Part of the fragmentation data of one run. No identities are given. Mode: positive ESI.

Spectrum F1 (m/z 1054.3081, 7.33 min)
74.0495|11
147.0657|28
207.0329|28
221.0855|90
281.0513|145
282.0506|9
295.1023|34
341.0201|17
355.0699|297
356.0712|43
369.1225|23
415.0373|16
429.0876|132
430.0867|16
503.1086|144
504.1064|13
577.1257|37
1037.2719|15
1038.2660|12
1054.2965|999

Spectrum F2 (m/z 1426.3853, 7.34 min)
223.0654|57
266.9980|57
281.0517|408
297.0829|37
341.0185|126
342.0233|62
355.0710|945
356.0695|37
371.1024|999
372.0986|142
429.0897|579
430.0901|65
445.1201|693
446.1177|89
476.0076|43
503.1065|199
504.1073|65
519.1368|82
520.1453|44
1037.2599|59

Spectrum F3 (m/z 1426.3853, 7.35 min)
73.0467|246
266.9978|111
281.0516|154
342.0542|65
355.0703|728
371.1020|999
372.1042|99
429.0887|441
434.4634|47
445.1200|949
446.1215|49
503.1096|191
519.1386|202
594.1595|50
667.1797|69
799.1717|58
815.1996|49
816.2034|41

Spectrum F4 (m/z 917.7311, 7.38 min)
73.0465|62
74.0448|54
145.1011|55
245.2269|29
266.9992|24
268.0009|27
281.0497|121
282.0514|45
284.0456|24
319.2201|24
341.0173|25
342.0206|46
343.0173|24
355.0703|100
356.0706|58
357.0684|28
358.0658|52
371.1033|76
372.0992|24
373.0986|37
415.0345|25
602.5229|29
603.5242|24
619.5221|31
620.5233|34
635.4642|29
882.7589|24
917.7197|999

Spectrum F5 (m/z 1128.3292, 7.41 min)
73.0468|33
147.0657|63
207.0313|65
221.0845|480
222.0869|47
281.0515|423
295.1032|215
341.0179|143
355.0699|999
356.0701|77
369.1214|200
415.0357|39
429.0888|952
430.0887|125
503.1071|221
577.1281|61
1111.2751|40

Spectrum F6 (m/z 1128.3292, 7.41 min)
73.0468|23
147.0655|31
207.0321|24
221.0842|95
222.0867|9
267.0018|11
281.0505|109
282.0476|11
295.1043|34
327.1888|8
341.0157|61
355.0699|242
356.0682|33
369.1186|15
415.0344|14
429.0888|246
430.0895|26
503.1068|82
504.1067|11
577.1240|30
651.1414|13
902.1871|8
1111.2816|30
1112.2848|15
1128.3129|999

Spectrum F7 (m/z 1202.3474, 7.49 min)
73.0467|63
147.0652|93
207.0319|98
221.0839|495
222.0861|66
281.0512|559
295.1030|186
341.0187|172
355.0697|999
356.0698|92
369.1225|156
415.0366|57
429.0880|960
430.0867|107
503.1070|677
504.1049|70
577.1260|61

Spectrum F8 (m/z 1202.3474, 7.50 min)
73.0476|63
74.0499|34
147.0646|74
207.0318|72
221.0833|450
222.0874|37
242.9559|36
266.9959|46
281.0500|509
295.1041|262
296.1020|37
341.0205|165
342.0166|40
355.0701|671
356.0679|63
369.1217|161
415.0384|36
429.0880|999
430.0896|146
503.1089|514
504.1122|96
577.1219|54
651.1445|48
1185.3082|95
1186.3053|35

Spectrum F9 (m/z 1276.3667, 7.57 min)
147.0649|87
207.0328|125
221.0847|544
281.0509|636
282.0522|50
295.1031|268
296.1057|43
341.0199|123
355.0698|999
356.0742|108
369.1219|213
415.0368|70
429.0884|858
430.0895|88
503.1072|540
504.1137|41
577.1227|65

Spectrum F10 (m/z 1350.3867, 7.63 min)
147.0654|119
207.0315|132
221.0841|670
222.0828|40
266.9945|34
281.0516|529
282.0527|47
295.1027|169
296.1054|42
341.0180|83
355.0704|999
356.0720|77
369.1215|185
415.0376|44
429.0891|825
430.0914|42
489.0517|40
503.1066|358
577.1210|64

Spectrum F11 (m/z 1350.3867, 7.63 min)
147.0667|33
207.0332|54
221.0844|729
222.0907|35
281.0509|422
282.0525|92
295.1035|162
341.0175|182
355.0700|999
369.1227|180
370.1206|43
415.0328|91
429.0885|639
430.0840|75
443.1453|45
503.1064|555
515.2496|42
577.1225|104

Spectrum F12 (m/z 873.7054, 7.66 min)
184.0763|21
571.4716|13
573.4724|7
574.4895|21
575.5006|25
576.5007|62
577.4921|22
578.5065|13
580.5151|22
602.5152|17
839.7331|14
856.7396|47
873.6956|999

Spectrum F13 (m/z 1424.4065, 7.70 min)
73.0463|103
147.0652|142
207.0325|173
221.0837|656
222.0868|57
281.0524|548
282.0490|79
295.1043|319
341.0184|146
355.0694|999
356.0712|48
369.1207|252
429.0886|999
430.0872|99
503.1083|635
504.1046|67
577.1249|102
651.1390|42

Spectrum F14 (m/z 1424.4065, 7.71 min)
73.0461|41
147.0683|37
207.0307|110
221.0843|227
281.0521|527
295.1025|290
296.1049|44
311.2022|113
341.0194|235
355.0709|950
356.0630|80
369.1215|278
415.0358|45
429.0880|999
430.0883|111
489.0540|34
503.1076|572
504.1119|59
577.1284|139
578.1308|71
651.1442|71
725.1620|52
1170.2717|52

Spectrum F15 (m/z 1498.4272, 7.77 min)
73.0478|60
147.0644|155
207.0327|32
221.0847|677
222.0846|34
281.0503|493
295.1021|232
341.0195|159
355.0702|984
356.0692|63
369.1197|115
429.0891|999
430.0899|40
503.1074|748
504.1054|36
577.1265|65
725.1620|41

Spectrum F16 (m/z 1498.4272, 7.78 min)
207.0324|53
221.0848|493
247.1509|39
281.0526|377
295.1042|221
341.0182|60
355.0705|999
369.1203|213
429.0900|642
430.0867|71
503.1086|711
577.1233|107
1169.2933|31

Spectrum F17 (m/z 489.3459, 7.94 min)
473.3361|44
489.3386|999

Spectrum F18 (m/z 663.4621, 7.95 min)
116.1403|114
439.1987|253
495.2676|380
496.2713|84
551.3292|999
552.3281|126
607.3897|620
608.0247|75
608.3944|46
663.4615|813

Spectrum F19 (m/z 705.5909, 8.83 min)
89.0574|69
134.0885|135
184.0720|88
453.3041|44
455.2366|17
705.5818|999

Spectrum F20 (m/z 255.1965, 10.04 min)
195.1384|999
209.1529|451

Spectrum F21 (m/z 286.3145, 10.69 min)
62.0588|92
111.1134|85
227.0627|181
268.3004|165
286.3123|999

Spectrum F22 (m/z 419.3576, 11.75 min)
71.0861|525
85.1003|377
107.0491|999
376.1227|49

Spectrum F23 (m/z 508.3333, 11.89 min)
73.0661|707
135.0812|198
136.0840|139
147.0771|100
161.0938|93
173.0956|224
175.1075|49
191.1069|119
209.1170|999
210.1191|115
251.1638|896
252.1851|138
281.1707|161
323.1595|53
369.2954|114
383.2215|73

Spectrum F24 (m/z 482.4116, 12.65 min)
71.0856|253
133.0843|378
177.1107|330
201.1083|46
283.1747|999
284.1758|128
293.1152|93
437.3969|58
465.3767|160
482.4056|163

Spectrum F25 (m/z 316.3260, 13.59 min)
88.0742|86
105.0276|12
135.0573|32
174.0099|13
256.2616|144
316.3213|999

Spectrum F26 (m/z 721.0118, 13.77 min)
64.9783|60
104.9920|60
186.9964|120
228.9845|999
268.9991|349
270.0025|33
392.9903|625
433.0037|104
474.9929|146
515.0060|38
556.9931|47

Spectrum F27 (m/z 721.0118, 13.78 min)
64.9785|38
104.9936|62
186.9974|71
228.9842|436
268.9991|251
270.0036|57
351.0014|42
392.9908|723
393.9949|60
433.0067|238
434.0049|82
474.9936|750
475.9961|36
515.0076|145
516.0156|83
517.0105|48
556.9961|999
558.0001|62
597.0106|54
638.9984|253
640.0049|38
680.0139|38
721.0045|61

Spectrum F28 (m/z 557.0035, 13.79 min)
64.9794|107
228.9857|999
268.9999|62
392.9917|409
474.9946|78

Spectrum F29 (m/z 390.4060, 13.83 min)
62.9804|11
66.0400|24
91.0535|170
92.0570|69
93.0609|87
137.1108|26
226.0409|30
282.2784|38
296.3311|31
297.3330|108
298.3340|179
390.4017|999

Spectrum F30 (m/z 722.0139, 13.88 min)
64.9760|86
104.9900|89
186.9935|135
228.9823|999
229.9855|333
268.9960|417
270.0020|97
310.9877|33
352.9702|73
367.9766|34
392.9889|447
393.9907|347
394.9627|97
397.2699|36
432.9996|34
434.9823|83
474.9910|188
475.9924|163
556.9949|50
558.0038|60

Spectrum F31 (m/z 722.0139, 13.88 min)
188.9678|36
228.9812|793
229.9833|217
268.9988|636
269.9971|147
352.9697|55
392.9886|798
393.9923|527
418.9821|50
433.0031|175
434.0057|172
474.9900|282
475.9966|483
476.9932|165
515.0091|144
515.0356|62
517.0176|38
556.9965|563
557.9962|999
558.9996|96
598.0120|56
599.9880|95
639.0031|43
639.9991|391
641.0049|78
654.9495|106
679.0103|56
680.9820|142

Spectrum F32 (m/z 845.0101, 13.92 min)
64.9775|67
104.9905|244
186.9952|249
188.9693|141
207.9946|55
228.9821|170
268.9973|353
269.0226|56
270.0018|83
270.9710|71
352.9726|697
392.9879|266
433.0034|241
434.0031|195
434.9779|999
474.9838|75
475.0230|55
475.9914|72
515.0040|101
516.0121|147
516.9818|664
517.9844|59
598.9827|608
638.9929|97
654.9541|90
680.9863|141
761.0078|65
785.5008|65

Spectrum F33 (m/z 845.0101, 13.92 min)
186.9951|39
188.9692|63
228.9819|38
268.9962|197
271.0043|48
351.0019|44
352.9718|93
392.9914|114
433.0031|125
434.0045|35
434.9772|295
435.0054|73
474.9896|113
476.9892|41
515.0085|262
516.0096|47
516.9793|302
517.0115|189
517.9796|49
556.9929|253
597.0109|75
598.9847|321
600.0147|77
680.9844|999
681.9987|74
721.0085|83
762.9901|494
763.9893|59

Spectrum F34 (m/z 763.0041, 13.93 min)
104.9927|66
186.9935|256
188.9683|232
188.9957|39
228.9822|319
268.9979|651
270.0003|68
270.9712|94
271.0002|114
352.9735|529
353.9769|67
392.9854|111
394.9593|34
414.9652|40
433.0018|185
434.0023|87
434.9785|999
435.9828|58
475.9928|35
516.9808|231
517.9803|38
598.9764|53
600.9556|66
640.9776|42
680.9783|69
682.9548|41

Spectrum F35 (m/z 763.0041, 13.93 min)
64.9781|61
104.9923|45
186.9941|45
228.9849|142
268.9996|238
269.9987|79
352.0029|68
352.9720|96
392.9895|249
433.0036|94
434.0034|133
434.9774|583
435.9773|71
474.9922|62
515.0048|166
515.0342|37
516.0082|119
516.9852|425
556.9981|162
557.9914|44
558.9586|32
598.9847|999
599.9862|96
600.9923|50
680.9871|950
721.0150|36
722.9617|35
761.0380|34

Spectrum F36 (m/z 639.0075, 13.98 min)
64.9779|101
186.9952|49
228.9835|999
268.9987|76
392.9900|179

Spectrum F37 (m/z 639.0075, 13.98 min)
186.9960|69
228.9835|591
268.9986|60
310.9856|37
392.9898|999
393.9943|44
474.9928|725
556.9961|281

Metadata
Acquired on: 6560 Q-TOF LC/MS
Study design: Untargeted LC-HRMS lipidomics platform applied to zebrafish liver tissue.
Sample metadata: run type: pooled QC
Dataset: Lipidomics of zebrafish liver tissues
